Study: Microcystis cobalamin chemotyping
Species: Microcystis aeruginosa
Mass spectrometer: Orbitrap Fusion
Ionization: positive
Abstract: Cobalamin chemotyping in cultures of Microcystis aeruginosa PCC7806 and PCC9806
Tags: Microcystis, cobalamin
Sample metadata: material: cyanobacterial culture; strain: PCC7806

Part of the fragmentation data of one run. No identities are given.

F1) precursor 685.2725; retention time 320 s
- over 20%: 140.1067
- 5 to 20%: 60.0563	529.1742	667.2587
- up to 5%: 355.0688	356.0713	359.0262	360.0285	430.0898

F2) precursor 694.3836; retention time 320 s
- over 20%: 99.0442	103.0391	117.0546
- 5 to 20%: 59.0498	73.0289	87.0444	89.0600	103.0755	133.0856	147.0650	147.1013	161.0804	205.1065	613.3433

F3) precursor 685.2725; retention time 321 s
- over 20%: 140.1067
- 5 to 20%: 359.0265	529.1711	667.2619
- up to 5%: 60.0563	334.0834	360.0294

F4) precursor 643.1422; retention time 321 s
- over 20%: 579.1436	643.1418
- 5 to 20%: 388.0850	432.0762
- up to 5%: 70.0656	86.0968	169.1330	197.1285	399.1858	441.3093	496.1112	552.1224

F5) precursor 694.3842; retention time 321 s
- over 20%: 99.0443	103.0391	117.0546
- 5 to 20%: 56.0502	73.0289	87.0443	89.0600	103.0755	133.0856	147.1010	161.0803	205.1066	216.0979	267.1153

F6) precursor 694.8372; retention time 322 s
- over 20%: 99.0442	103.0391	117.0546	133.0856	216.0975	267.1151	295.1101
- 5 to 20%: 161.0805	200.1028	203.1171	205.1065	305.1434	410.1375	613.3427

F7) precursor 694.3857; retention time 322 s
- over 20%: 99.0442	267.1146	580.4081	581.4084	676.4823
- 5 to 20%: 103.0391	117.0546	133.0857	203.1172	216.0970	295.1106	305.1442	410.1374	563.3961

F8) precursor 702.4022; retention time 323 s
- over 20%: 72.0813	86.0967	159.0764	171.1124	201.0869	245.1851	258.1440	314.1711	329.1810	341.1454	430.2291	440.2132	458.2232	571.3080

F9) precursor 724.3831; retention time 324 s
- over 20%: 89.0600	99.0443	133.0857
- 5 to 20%: 73.0289	87.0444	117.0546	161.0805	177.1116	724.3822
- up to 5%: 205.1064	611.2975

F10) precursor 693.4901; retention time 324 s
- over 20%: 210.1481	453.3413	580.4057	675.4784	693.4885
- 5 to 20%: 96.0811	209.1643	227.1744	228.1587	336.2264	337.2110	436.3173	463.2550	563.3776

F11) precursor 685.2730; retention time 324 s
- over 20%: 140.1066
- 5 to 20%: 529.1724	667.2618
- up to 5%: 60.0563	334.0828	685.2715

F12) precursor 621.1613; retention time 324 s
- over 20%: 428.1202	529.1682	539.1492	557.1622	603.1440
- 5 to 20%: 317.0761	426.1049	485.1424	492.1175	511.1661	537.1365	593.1650	621.1594
- up to 5%: 345.0711

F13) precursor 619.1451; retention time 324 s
- over 20%: 86.0968	159.0760	230.1129	537.1359	601.1345	601.2891
- 5 to 20%: 191.1022	248.1235	343.1967	344.1961	372.1907	429.2120	512.2484	530.2596

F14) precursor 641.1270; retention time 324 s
- over 20%: 577.1281	641.1256
- 5 to 20%: 430.0605	550.1044	570.2514
- up to 5%: 494.0945

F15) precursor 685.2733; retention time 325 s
- over 20%: 140.1066
- 5 to 20%: 529.1724	667.2620
- up to 5%: 60.0563	334.0829	685.2726

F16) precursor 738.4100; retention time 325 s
- over 20%: 99.0442	103.0391	117.0547
- 5 to 20%: 59.0498	73.0289	87.0444	89.0600	103.0755	133.0857	147.0649	147.1012	161.0805	177.1119	205.1069

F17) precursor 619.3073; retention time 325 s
- over 20%: 86.0968	159.0761	191.1022	230.1129	248.1236	343.1962	372.1906	429.2122	512.2483	530.2599	537.1362	601.1352	601.2933
- 5 to 20%: 344.1960

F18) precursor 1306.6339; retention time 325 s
- over 20%: 254.1497	373.2070	385.1899	419.1580	504.2488	532.2396	757.3880	916.4199	934.4343
- 5 to 20%: 279.0969	357.1950	652.3483	785.3785	803.3851

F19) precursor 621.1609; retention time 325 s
- over 20%: 86.0968	428.1178	529.1658	539.1508	557.1624	603.1480
- 5 to 20%: 317.0773	426.1048	485.1385	492.1168	511.1541	537.1385	593.1651	621.1599

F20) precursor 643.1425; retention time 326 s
- over 20%: 579.1432	643.1416
- 5 to 20%: 70.0655	72.0814	86.0967	201.1231	217.1186	229.1537	302.1324	314.2070	533.1638
- up to 5%: 104.1252	251.1649	582.5569

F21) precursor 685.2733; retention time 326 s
- over 20%: 140.1067
- 5 to 20%: 356.0687	359.0273	360.0289	430.0898	529.1759	667.2588
- up to 5%: 60.0563	239.0946	334.0810

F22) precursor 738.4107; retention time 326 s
- over 20%: 89.0600	99.0443	103.0391	117.0545	133.0857
- 5 to 20%: 73.0288	86.0967	87.0446	103.0754	131.0702	147.0652	161.0807	175.0944	205.1070

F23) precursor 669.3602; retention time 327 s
- over 20%: 72.0814	120.0807	136.0752	189.1230	219.1122	235.1434	263.1383	290.1495	382.1737	410.2069	481.2423
- 5 to 20%: 140.1067	311.1382	453.2070

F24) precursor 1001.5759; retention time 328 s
- over 20%: 197.1279	296.1959	413.2746	827.4857
- 5 to 20%: 169.1329	217.1549	268.1640	326.1690	367.2355	382.1969	397.2078	453.2327	484.3127	710.4077

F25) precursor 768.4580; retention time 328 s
- over 20%: 89.0600	99.0443	117.0546	133.0857
- 5 to 20%: 73.0289	87.0444	161.0804	177.1116
- up to 5%: 55.0186	205.1070

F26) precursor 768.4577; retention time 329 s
- over 20%: 89.0600	99.0443	117.0546	133.0857
- 5 to 20%: 73.0289	87.0444	161.0802	177.1116
- up to 5%: 55.0186

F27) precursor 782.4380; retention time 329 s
- over 20%: 117.0547	133.0859	161.0803	205.1064	701.3909	719.4010	782.4388
- 5 to 20%: 147.0650	147.1012	177.1115	191.0913	203.1021	249.1323	689.3918

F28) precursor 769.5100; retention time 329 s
- over 20%: 182.1174	200.1285	210.1484	309.1799	327.1913	408.2838	425.3107	443.3212	535.3516	553.3583	669.4875	733.4860	751.4943	769.5055

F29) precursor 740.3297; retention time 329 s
- over 20%: 86.0967	140.1067	207.1122	228.1339	235.1071	244.0926	348.1917
- 5 to 20%: 120.0808	216.0974	226.0821	261.0895	357.1755	462.2324	591.2725

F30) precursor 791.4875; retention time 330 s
- over 20%: 691.4716	791.4875
- 5 to 20%: 335.8734	591.4601
- up to 5%: 72.8790	82.9022	86.0968	88.0675	167.1498	463.9990	495.2849

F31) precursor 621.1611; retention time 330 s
- over 20%: 428.1208	529.1684	539.1514	557.1618	603.1481
- 5 to 20%: 113.0598	162.1660	317.0767	456.1120	485.1418	492.1162	511.1519	593.1651	621.1577

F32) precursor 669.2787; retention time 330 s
- over 20%: 140.1067	669.2733
- 5 to 20%: 50.0093	59.9223	113.0845	115.0859	266.1850	334.0839	335.8162	335.8515	335.8844	335.9176

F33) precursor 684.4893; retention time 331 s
- over 20%: 666.4786	684.4885
- 5 to 20%: 210.1483	330.2755	337.2110	355.0692	359.0270	429.0877	440.3111	471.3526	648.4657
- up to 5%: 228.1587	422.2993	581.3889

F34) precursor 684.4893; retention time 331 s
- over 20%: 355.0698	359.0268	429.0875	666.4777	684.4877
- 5 to 20%: 210.1489	239.0948	299.0630	330.2743	337.2093	355.2222	440.3130	471.3525	581.3875

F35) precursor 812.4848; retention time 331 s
- over 20%: 89.0600	99.0443	117.0543	133.0857
- 5 to 20%: 73.0289	87.0444	161.0802	177.1117
- up to 5%: 82.8994	117.0912	205.1077	335.8737	335.9067	335.9404

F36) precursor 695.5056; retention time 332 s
- over 20%: 677.4938	695.5034
- 5 to 20%: 86.0969	113.0596	210.1487	226.1433	335.8485	335.8813	336.2266	337.2122	342.2757	354.2407	470.3706	580.4073

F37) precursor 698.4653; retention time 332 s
- over 20%: 210.1483	228.1593	337.2119	344.2547	355.2227	471.3535	581.3938	698.4692
- 5 to 20%: 100.0759	327.2260	336.2260	436.3169	563.3777	680.4604

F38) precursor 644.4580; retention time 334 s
- over 20%: 210.1482	337.2115	355.2224	581.3901	599.4000
- 5 to 20%: 140.1067	228.1594	245.1868	336.2276	354.2380	436.3138	454.3266	563.3765	580.1479

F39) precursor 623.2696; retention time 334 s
- over 20%: 257.1278	303.1331
- 5 to 20%: 285.1230	559.1609	605.1536
- up to 5%: 259.1432	531.1689	541.1587

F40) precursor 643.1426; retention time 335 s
- over 20%: 579.1436	643.1436
- 5 to 20%: 86.0966	533.1578
- up to 5%: 72.0812	303.1711	464.6811	489.9495

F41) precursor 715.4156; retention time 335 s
- over 20%: 241.1540	443.2851	471.2820	502.2949
- 5 to 20%: 84.0811	112.0868	223.1438	241.1289	258.1547	427.2505
- up to 5%: 202.7874	268.8311	414.3713	453.2637

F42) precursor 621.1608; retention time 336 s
- over 20%: 529.1696	539.1516	557.1619	603.1492	621.1645
- 5 to 20%: 317.0768	428.1191	485.1401	492.1169	511.1569	575.1536	593.1635
- up to 5%: 513.1350	555.1492

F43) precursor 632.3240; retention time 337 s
- over 20%: 86.0968	201.1227	228.1338	229.1178	299.1709	343.1603	414.1973
- 5 to 20%: 87.0557	185.1275	186.0873	254.1118	335.8482	386.2028	527.2849

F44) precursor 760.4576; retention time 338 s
- over 20%: 760.4572
- 5 to 20%: 86.0967	647.3738	716.4234
- up to 5%: 56.0119	123.9042	154.9467	389.4560	406.1166	449.4302	659.8432

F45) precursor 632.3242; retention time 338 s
- over 20%: 86.0967	201.1228	228.1335	229.1176	299.1704	343.1602	414.1969
- 5 to 20%: 87.0556	185.1285	186.0863	386.2009	414.2471
- up to 5%: 91.8718	270.0226

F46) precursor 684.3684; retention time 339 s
- over 20%: 359.0273	684.3675
- 5 to 20%: 91.0578	167.0548	239.0944	299.0605	355.0712	429.0883	567.3258	613.3249
- up to 5%: 149.0446	225.0430	285.0089	419.2120

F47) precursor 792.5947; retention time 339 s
- over 20%: 774.5836	792.5946
- 5 to 20%: 114.0912	209.1640	322.2483	335.8885	341.2439	435.3323	548.4155	661.4979
- up to 5%: 228.1599	335.9229	679.5182	746.1845

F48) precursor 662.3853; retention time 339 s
- over 20%: 662.3853
- 5 to 20%: 72.0814	86.0969	173.7858	205.0972	229.1560	259.1440	304.1652	512.0134	645.3597
- up to 5%: 78.0656	186.9065	361.1840	500.1969

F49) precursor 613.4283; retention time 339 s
- over 20%: 86.0967	185.1644	199.1435	213.1589	312.2274	411.2954
- 5 to 20%: 72.0813	171.1483	203.1385	267.2048	302.2063	383.3011	425.3124	524.3787

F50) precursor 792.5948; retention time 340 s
- over 20%: 774.5836	792.5931
- 5 to 20%: 209.1644	228.1581	322.2487	435.3333	548.4127	661.4997
- up to 5%: 96.0811	111.1309	114.0915	283.8822	309.8864	679.5068

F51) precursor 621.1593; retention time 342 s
- over 20%: 180.1016	428.1196	529.1663	539.1524	557.1627	603.1464
- 5 to 20%: 293.1835	317.0757	485.1394	492.1177	511.1581	575.1548	593.1645	621.1581

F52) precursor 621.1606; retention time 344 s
- over 20%: 428.1193	529.1673	539.1531	557.1628	603.1479
- 5 to 20%: 82.9646	317.0764	426.1003	456.1145	485.1389	492.1151	511.1591	593.1630	621.1601

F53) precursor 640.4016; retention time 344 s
- over 20%: 70.0657	212.1025	325.1865	456.2804
- 5 to 20%: 86.0968	184.1078	228.1342	245.1862	280.1637	359.2281	393.2493	396.2234	439.2534	509.3068

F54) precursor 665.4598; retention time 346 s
- over 20%: 182.1172	210.1480	223.1436	309.1802	322.2483	327.1909	337.2126	339.2750	425.3108	443.3212	449.3112	565.4402	647.4473	665.4612

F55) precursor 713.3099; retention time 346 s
- over 20%: 240.1332	284.1596	430.1568
- 5 to 20%: 82.9030	86.0969	216.1231	240.1563	266.1492	335.8541	335.8864	359.1203	413.1299	670.4498	713.3084

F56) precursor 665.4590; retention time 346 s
- over 20%: 182.1172	210.1484	223.1436	309.1798	322.2483	327.1903	339.2746	425.3105	443.3224	449.3117	565.4417	647.4474	665.4591
- 5 to 20%: 337.2117

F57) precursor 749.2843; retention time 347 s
- over 20%: 183.1488	187.1071	215.1019	299.0840	591.3472	591.8476	600.3831
- 5 to 20%: 211.1433	316.1492	317.0946	331.2084	641.8727	642.3704	713.4651

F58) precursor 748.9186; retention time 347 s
- over 20%: 183.1488	187.1073	215.1021	299.0839	316.1493	591.3465	591.8478	600.3812	641.8706	713.4667
- 5 to 20%: 211.1440	331.2081	340.1855	642.3747

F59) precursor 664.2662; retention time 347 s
- over 20%: 325.1149	326.1183	343.1255	344.1288
- up to 5%: 281.1252	282.1283

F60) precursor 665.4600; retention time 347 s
- over 20%: 182.1177	210.1484	223.1439	309.1801	322.2475	326.1183	339.2749	343.1264	344.1288	345.1310	443.3224	449.3096	647.4463	665.4612

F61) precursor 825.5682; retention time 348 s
- over 20%: 210.1483	228.1589	336.2271	337.2112	355.2213	436.3161	454.3263	471.3531	581.3896	807.5566	825.5674
- 5 to 20%: 209.1643	453.3422	563.3784

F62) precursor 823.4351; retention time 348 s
- over 20%: 806.4072	823.4319
- 5 to 20%: 692.3956	805.4205	805.5472
- up to 5%: 210.1487	226.1434	335.9094	353.2077	469.3369	471.3500	505.0764	579.3718	670.4658

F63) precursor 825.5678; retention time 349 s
- over 20%: 210.1483	228.1587	337.2112	355.2216	436.3162	454.3261	471.3524	581.3902	807.5576	825.5670
- 5 to 20%: 209.1645	336.2276	453.3424	680.4914

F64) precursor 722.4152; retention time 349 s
- over 20%: 89.0600	103.0391	133.0858
- 5 to 20%: 87.0444	117.0912	131.0701	147.0647	177.1119	191.0909	235.1168
- up to 5%: 73.0653	103.0756	175.0959	207.1224

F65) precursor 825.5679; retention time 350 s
- over 20%: 210.1483	228.1583	337.2105	436.3163	454.3256	471.3542	581.3884	807.5587	825.5695
- 5 to 20%: 336.2263	355.2217	453.3421	580.4077	680.4910

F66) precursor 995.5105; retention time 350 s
- over 20%: 143.1175	243.0792	244.1649	404.1619	439.2548	995.5096
- 5 to 20%: 134.0962	178.1206	226.1552	259.3179	340.1635	360.1562	442.1855	457.2640

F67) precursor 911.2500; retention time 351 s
- over 20%: 175.0168	219.0789	251.0512	327.0854	456.1266
- 5 to 20%: 144.0465	176.0194	192.9826	278.0640	310.0578	368.7660	373.4204	548.9868	861.4549

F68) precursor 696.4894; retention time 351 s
- over 20%: 210.1486	226.1428	228.1588	325.2483	336.2277	337.2112	342.2743	355.2223	452.3097	471.3539	581.3904	678.4830	696.4882
- 5 to 20%: 454.3262

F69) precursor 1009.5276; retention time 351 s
- over 20%: 241.1536	471.2807	1009.5208
- 5 to 20%: 84.0811	243.0799	279.1695	404.1620	427.2537	443.2861	453.2676	796.4123	892.4479	945.5167	991.5123

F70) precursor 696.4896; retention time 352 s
- over 20%: 210.1482	226.1430	228.1590	325.2486	337.2122	471.3550	581.3902	678.4724	696.4890
- 5 to 20%: 209.1637	336.2265	342.2752	436.3163	454.3257

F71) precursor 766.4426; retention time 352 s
- over 20%: 89.0599	103.0391	133.0857
- 5 to 20%: 87.0444	117.0909	131.0698	147.0650	177.1120	191.0911
- up to 5%: 73.0653	103.0753	207.1221	335.9063	453.2820

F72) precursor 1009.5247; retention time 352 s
- over 20%: 241.1535	471.2815	1009.5107
- 5 to 20%: 84.0811	243.0798	404.1627	427.2539	443.2869	732.4025	796.4076	892.4440	945.5130	991.5015
- up to 5%: 453.2703

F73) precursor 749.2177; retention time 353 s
- over 20%: 299.0845	685.2178	749.2158
- 5 to 20%: 685.3306
- up to 5%: 86.0966	175.8134	303.2399	398.8266	434.7260	494.2645	639.8055	658.1957	667.2040	711.6127

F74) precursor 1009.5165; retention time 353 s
- over 20%: 241.1539	471.2809	732.3982	796.4074	945.5033	1009.5056
- 5 to 20%: 84.0811	241.1285	243.0791	258.1547	404.1611	443.2812	892.4414	991.5165

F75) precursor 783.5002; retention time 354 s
- over 20%: 162.0909	190.0858	275.1747	279.1695
- 5 to 20%: 134.0961	247.1799	392.2533

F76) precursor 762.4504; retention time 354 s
- over 20%: 162.0909	190.0858	275.1747	279.1699
- 5 to 20%: 134.0960	247.1799	392.2534

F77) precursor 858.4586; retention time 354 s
- over 20%: 162.0909	190.0858	275.1746	279.1695
- 5 to 20%: 134.0961	392.2533
- up to 5%: 247.1793

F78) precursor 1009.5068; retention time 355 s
- over 20%: 471.2744	732.4013	796.3979	945.5079	1009.5020
- 5 to 20%: 241.1295	241.1532	254.2141	547.4313	584.3314	603.0283	670.4153	747.5212	991.5087

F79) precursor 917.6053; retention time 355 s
- over 20%: 211.1436	342.2379
- 5 to 20%: 70.0657	183.1486	190.0857	275.1749	526.3591
- up to 5%: 162.0913	245.1861	282.1809

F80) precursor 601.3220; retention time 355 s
- over 20%: 107.0856	135.1165	163.1114	173.0916	213.0867	375.1905
- 5 to 20%: 135.0805	239.0659	246.1477	347.1951	363.1905	463.2534	464.2366	481.2647

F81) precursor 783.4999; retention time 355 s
- over 20%: 162.0910	190.0858	275.1747	279.1696
- 5 to 20%: 134.0961	247.1797	392.2534

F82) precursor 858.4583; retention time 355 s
- over 20%: 162.0912	190.0859	275.1747	279.1698
- 5 to 20%: 134.0960	247.1795	392.2528	747.4770

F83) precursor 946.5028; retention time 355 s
- over 20%: 162.0910	190.0858	275.1747	279.1693
- 5 to 20%: 134.0963	247.1807	392.2528	537.2479	555.2521
- up to 5%: 519.2361	674.0220

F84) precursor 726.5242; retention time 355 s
- over 20%: 162.0912	190.0861	275.1747	279.1695
- 5 to 20%: 134.0964	276.1780	392.2534
- up to 5%: 247.1798

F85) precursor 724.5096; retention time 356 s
- over 20%: 190.0859	275.1747
- 5 to 20%: 134.0961	162.0909	279.1701	392.2534

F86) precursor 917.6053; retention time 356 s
- over 20%: 211.1433	342.2378
- 5 to 20%: 183.1490	190.0855	275.1746	526.3615	845.7239
- up to 5%: 184.0574	354.1764

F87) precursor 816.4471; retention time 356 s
- over 20%: 162.0910	190.0858	275.1747	279.1696
- 5 to 20%: 134.0961	247.1799	392.2531

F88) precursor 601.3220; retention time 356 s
- over 20%: 107.0857	135.1167	163.1114	173.0917	213.0865	363.1909	375.1898	481.2646
- 5 to 20%: 135.0802	190.1185	239.0656	246.1481	347.1940	463.2528

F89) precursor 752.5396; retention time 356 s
- over 20%: 162.0910	190.0859	275.1747
- 5 to 20%: 134.0962	279.1697	392.2532
- up to 5%: 247.1808

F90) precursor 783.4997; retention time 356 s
- over 20%: 162.0909	190.0858	275.1747	279.1696
- 5 to 20%: 134.0962	247.1797	392.2534

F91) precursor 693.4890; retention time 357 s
- over 20%: 210.1484	223.1434	228.1589	322.2480	337.2113	339.2745	449.3111	471.3530	675.4788	693.4892
- 5 to 20%: 209.1645	336.2273	355.2217	454.3264
